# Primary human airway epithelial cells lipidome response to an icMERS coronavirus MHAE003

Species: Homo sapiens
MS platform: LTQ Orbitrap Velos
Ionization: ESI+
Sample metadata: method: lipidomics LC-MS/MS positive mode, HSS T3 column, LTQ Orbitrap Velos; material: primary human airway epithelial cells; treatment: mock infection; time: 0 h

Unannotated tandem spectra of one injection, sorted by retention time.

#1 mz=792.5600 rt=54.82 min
607.6852 (999), 606.7001 (159), 605.7419 (128), 184.0718 (97), 608.7438 (22)

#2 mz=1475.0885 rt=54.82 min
692.6742 (999), 784.6848 (812), 798.6782 (168), 717.6598 (160), 759.6653 (150), 967.8207 (136), 716.6587 (129), 706.7805 (103), 758.7229 (98), 785.7570 (77), 1417.3284 (67), 691.7195 (55), 760.8007 (42), 690.7050 (38), 875.6958 (37), 693.6094 (30), 730.7943 (28), 718.7805 (26), 773.7051 (25), 799.7079 (24), 731.7007 (21)

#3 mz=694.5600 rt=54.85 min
184.0728 (999), 185.0765 (251), 186.0771 (108)

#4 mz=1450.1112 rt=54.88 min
692.6635 (999), 758.6721 (785), 772.6780 (151), 706.8090 (107), 941.8387 (106), 1391.3110 (51), 759.7437 (45), 691.8308 (38), 875.7896 (35), 716.6572 (25), 693.6779 (25), 732.6616 (23), 690.6828 (22)

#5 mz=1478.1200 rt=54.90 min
693.6848 (999), 785.7002 (824), 692.6555 (749), 746.6823 (678), 784.6875 (567), 732.6455 (559), 694.7682 (301), 786.8232 (265), 1419.3281 (150), 967.8615 (139), 760.7954 (136), 799.7744 (100), 707.7784 (98), 968.7825 (98), 798.7966 (86), 758.7811 (80), 1418.2666 (79), 720.6895 (59), 969.7786 (51), 759.8501 (45), 800.7341 (45), 706.7854 (44), 731.7352 (42), 876.9078 (38), 719.9966 (34), 747.6888 (28), 915.7424 (28), 717.7538 (27)

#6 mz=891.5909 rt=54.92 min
760.6761 (999), 631.6442 (532), 759.8129 (302), 758.8779 (194), 873.7909 (104), 746.8224 (89), 761.6498 (56), 607.4937 (53), 817.6627 (23), 305.2562 (23), 780.0079 (23), 583.4617 (20)

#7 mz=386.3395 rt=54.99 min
300.3762 (999), 356.4182 (153), 159.1481 (131), 371.4420 (112), 219.2581 (96), 369.3571 (92), 285.3132 (83), 255.2407 (72), 203.2556 (62), 173.0816 (49), 97.1150 (46)

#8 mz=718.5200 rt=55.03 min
577.5852 (999), 184.0467 (751), 576.6301 (262), 185.0372 (140), 575.5973 (106), 477.4231 (32), 186.1303 (29), 476.3824 (27), 578.5002 (21)

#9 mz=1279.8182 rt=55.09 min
989.0468 (999), 742.8817 (556), 717.9250 (334), 956.6243 (251), 784.7909 (191), 916.0039 (169), 1221.0825 (154), 758.7880 (148), 651.3554 (140), 1232.9176 (137), 990.4731 (128), 1236.2635 (124), 1167.0636 (121), 915.1239 (115), 982.0938 (113), 1040.0654 (108), 1118.0920 (107), 716.5071 (93), 969.8157 (87), 1237.3572 (86), 1219.7723 (81), 664.8649 (77), 1007.6372 (75), 1109.1698 (71), 692.6908 (67), 986.8395 (65), 384.3346 (64), 1083.1534 (56)

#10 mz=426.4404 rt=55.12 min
408.4589 (999), 259.2582 (538), 409.4591 (281), 353.4283 (188), 297.3321 (133), 170.1898 (108), 356.4007 (97), 338.3898 (95), 366.4292 (83), 314.3745 (82), 241.2852 (71), 328.2495 (64), 242.2511 (54), 313.0421 (46), 212.2492 (41), 380.4419 (39), 209.1736 (36), 226.2594 (33), 284.0771 (29), 272.3277 (28), 254.2901 (28), 417.9591 (27), 374.3878 (27), 383.3319 (25), 381.2699 (25), 367.8924 (24), 128.1151 (22), 194.1936 (22)

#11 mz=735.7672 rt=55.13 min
184.0729 (999), 368.3880 (269), 369.3914 (248), 185.0767 (113), 186.0774 (65)

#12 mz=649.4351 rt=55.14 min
191.1206 (999), 593.5015 (470), 631.7038 (126), 630.7228 (125), 149.0420 (71), 592.6453 (55), 135.0911 (41), 537.3943 (31), 632.7054 (27), 613.7352 (24)

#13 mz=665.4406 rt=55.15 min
608.5543 (999), 609.5273 (997), 647.6852 (680), 646.7001 (623), 648.6217 (343), 607.6365 (217), 581.5502 (167), 580.5847 (147), 342.2107 (111), 630.7338 (103), 552.5142 (98), 605.7245 (98), 524.5745 (82), 459.4419 (72), 553.5131 (68), 371.0249 (57), 403.3715 (56), 544.6552 (54), 184.0913 (49), 523.4698 (49), 306.2746 (47), 629.7459 (46), 606.7349 (46), 628.8231 (41), 555.5491 (40), 343.1951 (39), 562.5884 (36), 633.7359 (36)

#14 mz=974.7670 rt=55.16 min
495.2641 (999), 551.3268 (546), 439.2021 (347), 607.3893 (104), 368.3881 (81), 383.1376 (33)

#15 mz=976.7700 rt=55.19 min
608.4982 (999), 609.4819 (817), 607.4929 (343), 552.4036 (190), 309.3074 (176), 281.2539 (149), 553.3972 (126), 551.4344 (85), 496.3649 (46), 497.4480 (29), 495.3906 (28)

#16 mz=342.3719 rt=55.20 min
325.3083 (999), 282.3483 (134), 326.0032 (131), 268.3272 (107), 111.1336 (100), 152.1499 (68), 183.2323 (56), 306.2564 (50), 137.0887 (48), 307.3441 (45), 283.1816 (42), 285.3431 (37), 201.2555 (33), 287.1785 (31), 95.0227 (29), 281.2070 (27), 151.1702 (27), 170.1142 (26), 228.2572 (25)

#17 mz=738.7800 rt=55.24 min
679.6035 (999), 370.4407 (931), 695.6377 (437), 371.4213 (345), 368.4443 (316), 597.5866 (296), 720.7501 (78), 738.7850 (65), 680.6025 (53), 164.0379 (30), 696.6074 (23), 575.7143 (21)

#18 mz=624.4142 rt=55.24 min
512.2623 (999), 568.3246 (827), 511.2575 (197), 456.1989 (90), 368.3859 (69), 255.2313 (61), 588.6069 (56), 339.9062 (54), 308.7959 (54), 196.8969 (53), 226.9211 (51), 140.1050 (50), 412.7177 (50), 366.3900 (49), 418.4920 (46), 141.1614 (44), 144.8320 (41)

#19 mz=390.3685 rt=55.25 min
292.3213 (999), 306.2388 (616), 372.3805 (351), 307.2385 (201), 334.3253 (138), 373.3186 (118), 380.9651 (89), 180.0883 (85), 305.3601 (65), 227.1923 (64), 217.2220 (62), 109.0632 (60), 370.3049 (56), 293.0880 (49), 166.0897 (42), 304.0963 (41), 149.1365 (36), 168.9687 (34), 361.7226 (33), 285.1880 (32), 330.3077 (31), 278.2241 (29), 179.2280 (27), 223.0837 (25), 346.3689 (24), 213.2038 (24)

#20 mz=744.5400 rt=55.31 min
603.6350 (999), 184.0359 (153), 602.6360 (128), 601.6327 (86), 185.0099 (29), 604.5650 (21)

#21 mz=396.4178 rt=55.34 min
340.3839 (999), 378.3789 (165), 336.3915 (52), 341.0911 (38), 312.3775 (35), 379.3616 (30), 359.8655 (24), 368.4410 (21)

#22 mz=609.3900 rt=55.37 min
553.4185 (999), 552.4669 (324), 497.3431 (110), 591.7119 (72), 590.7045 (72), 496.3735 (61), 551.5952 (45), 554.2842 (26)

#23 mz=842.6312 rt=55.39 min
657.7106 (999), 184.0754 (414), 311.3131 (125), 784.6705 (119), 656.7159 (81), 824.7423 (77), 655.7139 (53), 556.5227 (21)

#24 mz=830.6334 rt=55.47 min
645.6747 (999), 184.0208 (852), 771.5634 (662), 812.7382 (335), 575.5876 (264), 772.7368 (231), 644.8004 (169), 631.6863 (106), 246.1892 (104), 643.6791 (102), 718.7460 (88), 743.6783 (84), 647.6478 (78), 732.7249 (64), 813.9119 (54), 247.1721 (54), 519.6501 (50), 675.6252 (46), 256.1945 (45), 225.9651 (43), 605.7339 (38), 774.1304 (31), 794.9041 (30), 624.8799 (28), 798.7886 (27), 676.7754 (27), 755.1165 (27), 248.1452 (27)

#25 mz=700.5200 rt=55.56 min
365.2788 (999), 364.2821 (730), 366.2889 (524), 682.6138 (346), 336.2702 (248), 337.2577 (154), 335.2622 (154), 681.6824 (139), 391.2826 (100), 390.3206 (77), 392.2874 (64), 559.5789 (26)

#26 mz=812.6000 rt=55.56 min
184.0780 (999), 185.0771 (220), 725.6300 (172), 605.6588 (159), 208.0072 (152), 627.6801 (135), 186.0644 (90), 714.7970 (83), 753.6472 (30), 794.9084 (22)

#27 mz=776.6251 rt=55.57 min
184.0727 (999), 186.0771 (216), 185.0764 (199), 187.0804 (38), 97.1010 (35), 95.0853 (32), 124.9997 (27)

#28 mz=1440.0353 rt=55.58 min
601.6360 (999), 742.6510 (675), 698.7280 (260), 719.6705 (105), 964.9905 (96), 364.3077 (83), 720.8129 (67), 784.7516 (46), 718.6581 (45), 602.3992 (39), 698.1182 (35), 557.7302 (31), 721.7766 (30), 741.6201 (26), 743.5753 (21)

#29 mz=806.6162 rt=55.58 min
184.0728 (999), 623.4989 (238), 146.9814 (183), 601.5172 (75), 747.4901 (51), 124.9995 (23)

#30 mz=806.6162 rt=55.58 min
747.6074 (999), 623.6371 (193), 184.0148 (145), 748.4052 (29)

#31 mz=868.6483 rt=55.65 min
810.8083 (999), 184.0761 (629), 683.7847 (618), 850.8667 (318), 756.8683 (273), 809.3308 (233), 682.6508 (210), 561.7814 (149), 613.7816 (140), 851.6304 (118), 809.9653 (99), 743.4778 (89), 835.8136 (87), 787.8599 (86), 308.1481 (77), 736.8695 (69), 628.5093 (69), 530.4314 (64), 604.5696 (63), 834.8160 (62), 836.7345 (61), 673.8392 (60), 601.6463 (58), 612.5936 (56), 697.6497 (52), 321.1151 (49), 562.6201 (49), 523.9432 (48)

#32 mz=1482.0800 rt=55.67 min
766.7963 (999), 716.6855 (622), 625.6785 (488), 784.7390 (391), 740.7985 (340), 762.7684 (312), 735.7159 (249), 575.5994 (217), 718.8071 (215), 748.7877 (154), 747.7134 (148), 1423.3274 (147), 746.9497 (140), 766.0181 (136), 719.7385 (135), 599.5649 (132), 742.5972 (115), 764.7716 (104), 763.7638 (103), 776.9883 (95), 810.7408 (90), 721.0247 (78), 601.7072 (71), 761.7501 (69), 899.8596 (59), 721.6644 (56), 849.7523 (55), 1422.3679 (52)

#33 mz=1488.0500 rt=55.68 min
772.7056 (999), 716.6426 (736), 698.5891 (502), 605.6873 (188), 784.7345 (153), 718.7571 (150), 730.6806 (139), 742.7521 (138), 719.8154 (136), 769.7034 (125), 768.6892 (124), 364.3710 (116), 1012.8757 (115), 746.6971 (109), 1429.4681 (93), 704.6557 (89), 786.8110 (86), 955.8796 (83), 744.6562 (82), 745.7786 (72), 770.6984 (64), 720.7643 (62), 743.6988 (61), 967.9196 (42), 899.7747 (41), 760.8215 (41), 557.6055 (40), 783.7357 (36)

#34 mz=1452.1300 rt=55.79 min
718.7209 (999), 734.7277 (657), 748.7001 (137), 732.7413 (127), 717.7542 (101), 735.7330 (101), 917.7769 (84), 716.7645 (75), 719.7280 (55), 1393.3793 (48), 901.8224 (33), 736.6819 (30), 733.7684 (28), 731.8074 (25), 749.8008 (21)

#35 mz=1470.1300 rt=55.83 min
735.6863 (999), 734.7316 (890), 736.6741 (220), 749.6978 (146), 748.6952 (131), 918.8081 (63), 917.7897 (46), 1410.3624 (44), 750.6941 (32), 1411.2875 (27)

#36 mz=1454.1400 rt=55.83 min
719.6992 (999), 718.7292 (885), 735.6802 (621), 734.6954 (540), 720.6823 (259), 736.6671 (205), 749.7256 (134), 733.7452 (123), 748.6962 (118), 918.7955 (104), 732.6591 (102), 917.7764 (74), 1394.3333 (62), 902.7664 (42), 750.7251 (37), 1395.3162 (36), 717.8656 (29), 919.8821 (28), 901.7253 (27)

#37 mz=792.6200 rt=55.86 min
607.6776 (999), 184.0836 (300), 612.8069 (192), 606.7122 (179), 651.7258 (177), 605.6992 (126), 264.3291 (110), 630.8301 (69), 734.7146 (67), 774.7626 (41), 614.7455 (40), 526.4978 (27)

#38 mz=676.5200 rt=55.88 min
312.2605 (999), 311.2569 (704), 313.2634 (640), 365.2632 (135), 366.2656 (90), 364.2590 (86), 267.2867 (77), 184.0728 (69), 266.2828 (52), 97.1010 (36), 135.1168 (36), 121.1016 (32), 95.0852 (31), 238.2263 (28), 340.2903 (26), 220.2138 (25), 268.2881 (23), 341.2978 (21)

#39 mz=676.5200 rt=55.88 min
365.3186 (999), 366.2760 (668), 364.3039 (641), 658.6422 (330), 312.2921 (227), 311.2791 (154), 313.2985 (152), 657.7220 (49), 535.5845 (42), 391.3659 (34), 366.8863 (25), 337.3303 (21), 392.4059 (20)

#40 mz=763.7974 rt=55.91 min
184.0726 (999), 382.4034 (425), 383.4063 (338), 185.0763 (159), 623.5003 (139), 164.0076 (132), 601.5155 (108), 120.9658 (95), 146.9811 (95), 186.0773 (87), 705.4866 (82), 388.7293 (36), 230.2553 (36), 378.3961 (36), 230.1180 (35), 166.0452 (34), 375.2324 (33), 396.3778 (30)

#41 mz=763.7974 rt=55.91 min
383.4423 (999), 382.4607 (895), 623.6431 (102), 705.6337 (99), 721.6664 (50), 384.0625 (42), 579.6873 (31), 184.1286 (26)

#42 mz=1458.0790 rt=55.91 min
734.7235 (999), 716.7157 (474), 742.7699 (312), 784.7182 (300), 575.6022 (194), 722.8229 (128), 735.8281 (109), 736.6477 (81), 721.9307 (72), 740.7435 (66), 601.7943 (64), 737.9005 (61), 720.9877 (52), 738.9005 (47), 881.8059 (46), 1399.4130 (44), 758.6086 (40), 899.5913 (38), 1411.4216 (35), 753.7851 (31), 725.5300 (29), 724.3206 (29), 834.3154 (27), 1088.8958 (23), 1410.2733 (23)

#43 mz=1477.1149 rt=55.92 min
744.7300 (999), 734.7335 (805), 743.7607 (387), 735.7280 (310), 742.7701 (258), 748.7026 (147), 758.7559 (127), 917.7765 (101), 718.6990 (84), 736.7438 (80), 749.7474 (60), 756.8406 (56), 760.7766 (54), 1419.3793 (54), 757.8353 (51), 719.7677 (50), 745.7481 (36), 927.9210 (36), 759.7858 (35), 926.9290 (31), 1418.3248 (29), 918.8657 (29), 733.8007 (23), 925.9121 (23)

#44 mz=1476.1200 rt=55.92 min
742.7097 (999), 734.7036 (771), 718.7885 (145), 748.8040 (116), 917.7225 (87), 758.7626 (79), 756.7209 (77), 1417.3174 (68), 744.7745 (53), 772.7316 (44), 925.8674 (44), 732.7391 (34), 941.7769 (23)

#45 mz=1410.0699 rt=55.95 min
735.7377 (999), 736.7080 (855), 858.7838 (767), 718.7908 (722), 859.7355 (526), 734.7161 (388), 959.0597 (276), 626.8143 (260), 692.8060 (228), 810.9849 (218), 917.8816 (214), 307.8343 (207), 816.9495 (175), 733.5939 (167), 556.7323 (140), 813.1099 (128), 691.8195 (126), 707.6959 (99), 784.6780 (86), 693.4208 (72), 811.7262 (71), 724.6688 (63), 876.0024 (54), 324.3115 (51)

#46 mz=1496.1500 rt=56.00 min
761.7494 (999), 735.7263 (889), 734.7240 (832), 760.7352 (832), 762.7313 (246), 736.7197 (208), 775.7579 (162), 749.7175 (138), 774.7651 (132), 748.7733 (131), 1436.3630 (76), 944.8083 (60), 918.7729 (50), 943.7715 (43), 1437.4056 (43), 917.7765 (42), 776.7759 (37), 750.7866 (32)

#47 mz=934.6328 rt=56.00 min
309.2726 (999), 281.3056 (612), 305.1770 (265), 778.8093 (222), 916.9695 (217), 878.6947 (214), 820.9911 (201), 865.3545 (190), 596.6036 (182), 692.6852 (178), 904.7412 (178), 917.8871 (168), 579.6234 (167), 359.3610 (147), 575.6436 (137), 789.6713 (130), 902.6000 (128), 269.1932 (126), 905.6162 (120), 805.7101 (119), 860.6123 (117), 334.0413 (112), 657.6320 (109), 763.6624 (97), 373.3188 (94), 584.7042 (93), 672.8998 (93), 580.8210 (88)

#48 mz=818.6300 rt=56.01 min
633.6740 (999), 632.6836 (163), 631.6920 (136), 184.0141 (99), 760.6145 (82), 800.8126 (41)

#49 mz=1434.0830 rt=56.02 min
718.7419 (999), 760.7177 (904), 716.6883 (518), 761.6587 (107), 730.6510 (105), 840.8628 (75), 734.7201 (70), 762.5532 (69), 1053.7150 (62), 575.5914 (55), 1293.3029 (49), 732.8511 (44), 1344.5731 (42), 1323.2466 (40), 886.8400 (28), 674.8712 (23), 882.8121 (20)

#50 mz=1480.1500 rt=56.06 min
719.7195 (999), 718.7157 (975), 761.7015 (693), 760.7327 (540), 720.7070 (242), 762.7127 (192), 775.7482 (168), 745.7316 (156), 744.7568 (128), 734.7284 (124), 733.7321 (106), 774.7495 (104), 735.7513 (96), 732.7061 (91), 746.7042 (78), 944.7896 (78), 1420.2224 (74), 943.8025 (63), 1421.3160 (56), 759.9186 (44), 776.7481 (40), 902.7848 (31), 945.8792 (31), 736.8715 (27)

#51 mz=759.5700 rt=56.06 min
184.0014 (999), 185.0763 (154), 700.7767 (109), 699.7357 (57), 698.6697 (33), 505.3974 (31), 697.9075 (26), 579.7210 (21)
